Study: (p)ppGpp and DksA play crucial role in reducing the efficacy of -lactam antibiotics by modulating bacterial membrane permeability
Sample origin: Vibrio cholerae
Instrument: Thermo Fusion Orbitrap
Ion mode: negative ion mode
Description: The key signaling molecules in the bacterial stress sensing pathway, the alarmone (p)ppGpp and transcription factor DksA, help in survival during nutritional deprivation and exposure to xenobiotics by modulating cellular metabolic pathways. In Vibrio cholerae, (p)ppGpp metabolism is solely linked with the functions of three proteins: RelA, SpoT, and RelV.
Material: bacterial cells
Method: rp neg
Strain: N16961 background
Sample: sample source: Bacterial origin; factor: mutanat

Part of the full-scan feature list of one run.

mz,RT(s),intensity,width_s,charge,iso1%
240.9110,3,3.4e4,11,-,-
205.9233,3,2.9e4,8,-,-
100.9533,3,2.3e4,8,-,-
196.8849,3,2.2e4,13,-,-
232.9352,7,1.3e4,33,-,-
346.8901,8,1.0e4,20,-,-
188.8614,10,5.6e3,21,-,-
608.8090,10,3.4e3,11,-,-
259.0226,10,2.7e3,19,-,-
557.8114,12,5.6e3,11,-,-
168.9489,12,5.4e3,23,-,-
382.5507,12,4.7e3,12,-,-
115.0148,12,4.5e3,18,-,-
462.8785,14,5.0e3,18,-,-
542.8219,14,4.8e3,14,-,-
135.0308,14,4.0e3,14,-,-
318.8955,14,3.8e3,18,-,-
401.8526,14,3.3e3,11,-,-
147.0297,16,4.9e3,21,-,-
263.9556,16,4.7e3,19,-,-
217.8777,16,3.7e3,9,-,-
161.8850,17,8.4e3,18,-,-
340.8597,17,3.9e3,21,-,-
405.8644,17,3.7e3,9,-,-
439.8368,17,3.3e3,12,-,-
136.8630,19,3.6e4,19,-,-
150.9162,19,8.6e3,16,-,-
138.8600,19,7.5e3,21,-,-
474.8342,19,7.0e3,21,-,-
384.8625,19,5.4e3,16,-,-
337.8624,19,5.3e3,12,-,-
163.8820,19,4.9e3,11,-,-
289.8905,19,4.4e3,16,-,-
108.9354,19,4.1e3,14,-,-
155.0097,19,3.4e3,19,-,-
135.9127,19,3.2e3,16,-,-
138.8915,19,3.2e3,12,-,-
164.8360,21,1.4e4,21,-,-
136.8617,21,1.2e4,21,-,-
219.8453,21,8.7e3,11,-,-
179.9811,21,7.0e3,25,-,-
162.8933,21,6.7e3,23,-,-
234.7616,21,6.4e3,12,-,-
91.2350,21,5.0e3,12,-,-
328.8309,21,4.5e3,11,-,-
130.9923,21,4.3e3,12,-,-
277.9067,21,4.3e3,18,-,-
171.1026,21,3.8e3,25,-,-
237.8884,21,3.7e3,11,-,-
337.9166,21,3.4e3,16,-,-
273.9456,21,3.4e3,12,-,-
138.8899,21,3.3e3,12,-,-
136.8941,23,9.5e3,19,-,-
232.7640,23,6.9e3,14,-,-
156.8948,23,5.6e3,12,-,-
159.9468,23,5.4e3,19,-,-
453.8210,23,4.5e3,19,-,-
235.9606,23,3.7e3,14,-,-
167.9245,23,3.3e3,12,-,-
172.9578,23,3.3e3,9,-,-
209.9191,24,2.6e4,25,-,-
228.9603,24,2.5e4,27,-,-
320.8645,24,1.2e4,18,-,-
152.9253,24,7.0e3,23,-,-
196.9439,24,5.0e3,21,-,-
137.0355,24,4.4e3,11,-,-
164.8954,24,4.3e3,14,-,-
260.9165,26,2.4e4,25,-,-
182.9193,26,1.7e4,11,-,-
216.8804,26,1.4e4,9,-,-
307.8908,26,1.3e4,11,-,-
211.9145,26,1.2e4,19,-,-
262.9119,26,1.1e4,18,-,-
416.8468,26,1.0e4,16,-,-
377.8440,26,9.2e3,12,-,-
213.8831,26,6.8e3,14,-,-
237.9077,26,6.4e3,11,-,-
232.8587,26,5.0e3,7,-,-
127.0399,26,4.3e3,25,-,-
149.9367,26,4.0e3,12,-,-
169.0869,26,3.6e3,25,-,-
186.9058,26,3.0e3,11,-,-
165.9089,26,2.7e3,18,-,-
233.9308,28,3.8e4,16,-,-
303.9137,28,3.7e4,14,-,-
148.9187,28,3.5e4,33,-,-
114.9339,28,3.4e4,14,-,-
309.8566,28,2.3e4,14,-,-
348.8595,28,2.3e4,23,-,-
261.8511,28,1.8e4,11,-,-
255.8222,28,1.7e4,11,-,-
335.8913,28,1.6e4,11,-,-
256.8933,28,1.4e4,9,-,-
257.8193,28,1.4e4,12,-,-
257.8567,28,1.2e4,11,-,-
353.8961,28,1.1e4,12,-,-
311.8520,28,1.1e4,11,-,-
236.9265,28,1.0e4,11,-,-
292.9089,28,8.6e3,11,-,-
182.9000,28,8.2e3,18,-,-
124.8944,28,8.1e3,18,-,-
163.8973,28,6.7e3,9,-,-
208.9316,28,6.4e3,12,-,-
295.9055,28,6.3e3,12,-,-
246.8643,28,5.6e3,12,-,-
366.8702,28,5.5e3,14,-,-
325.9012,28,5.3e3,14,-,-
342.8541,28,4.9e3,25,-,-
218.8538,28,4.8e3,9,-,-
387.8340,28,4.7e3,9,-,-
141.0556,28,4.3e3,18,-,-
159.8938,28,4.2e3,18,-,-
246.9653,28,3.9e3,16,-,-
279.8568,28,3.6e3,14,-,-
173.9260,30,3.5e4,7,-,-
229.8743,30,3.2e4,11,-,-
205.8397,30,3.1e4,9,-,-
257.9138,30,2.7e4,14,-,-
275.8799,30,2.6e4,12,-,-
219.8455,30,2.6e4,9,-,-
163.9412,30,2.3e4,12,-,-
224.9214,30,2.1e4,12,-,-
118.9267,30,1.9e4,14,-,-
267.8481,30,1.8e4,11,-,-
210.9497,30,1.7e4,18,-,-
99.9256,30,1.7e4,14,-,-
205.9358,30,1.6e4,12,-,-
221.9469,30,1.5e4,14,-,-
221.8425,30,1.5e4,12,-,-
231.8713,30,1.3e4,9,-,-
323.9002,30,1.2e4,12,-,-
143.9353,30,1.2e4,14,-,-
242.8876,30,1.1e4,11,-,-
277.8769,30,1.0e4,9,-,-
134.8945,30,9.3e3,7,-,-
325.8624,30,9.1e3,11,-,-
209.8338,30,8.3e3,9,-,-
101.9407,30,7.7e3,14,-,-
241.8827,30,7.1e3,12,-,-
119.9074,30,7.0e3,7,-,-
274.8591,30,6.1e3,18,-,-
257.9549,30,6.0e3,21,-,-
117.9357,30,5.0e3,9,-,-
190.8883,30,4.9e3,11,-,-
304.8696,30,4.7e3,16,-,-
250.9209,30,4.0e3,11,-,-
144.9233,31,3.9e4,9,-,-
197.9024,31,3.7e4,9,-,-
132.9810,31,3.5e4,5,-,-
227.8944,31,3.1e4,7,-,-
135.9019,31,2.7e4,7,-,-
125.8730,31,2.4e4,7,-,-
322.8869,31,1.9e4,5,-,-
187.8735,31,1.4e4,5,-,-
199.8995,31,1.3e4,12,-,-
292.8965,31,1.2e4,7,-,-
291.8838,31,1.2e4,5,-,-
127.8701,31,1.2e4,7,-,-
189.8706,31,1.1e4,7,-,-
170.8332,31,1.0e4,5,-,-
116.9207,31,9.0e3,9,-,-
333.8950,31,6.5e3,9,-,-
324.8818,31,6.2e3,9,-,-
365.8843,33,2.7e4,9,-,-
411.8812,33,2.5e4,5,-,-
184.9160,33,1.9e4,11,-,-
330.8994,33,7.2e3,19,-,-
118.9307,39,3.9e4,7,-,-
164.8390,42,2.5e4,7,-,-
158.8466,42,2.3e4,9,-,-
348.9709,44,3.5e4,5,-,-
157.8626,44,3.1e4,9,-,-
358.0547,44,2.7e4,7,-,-
110.9851,44,2.7e4,7,-,-
555.0001,44,1.9e4,5,-,-
161.0091,44,1.3e4,5,-,-
331.0552,46,3.7e4,7,-,-
385.0656,46,3.3e4,7,-,-
402.0111,46,2.8e4,7,-,-
223.8316,46,2.1e4,7,-,-
179.8419,46,2.0e4,23,-,-
196.8949,46,1.7e4,7,-,-
154.8984,46,1.4e4,14,-,-
166.8349,46,1.4e4,9,-,-
211.8743,46,1.1e4,11,-,-
166.8366,46,1.0e4,12,-,-
156.8955,46,8.9e3,12,-,-
189.0882,46,8.8e3,11,-,-
184.9857,47,3.9e4,19,-,-
205.0830,47,3.2e4,7,-,-
166.9751,47,2.9e4,11,-,-
177.8448,47,2.3e4,18,-,-
493.0014,47,2.1e4,9,-,-
209.0668,47,1.3e4,7,-,-
207.0510,47,1.2e4,9,-,-
174.8871,47,1.1e4,14,-,-
629.0603,47,1.1e4,9,-,-
188.8660,47,6.4e3,19,-,-
260.7676,47,5.4e3,9,-,-
266.0884,49,3.9e4,7,-,-
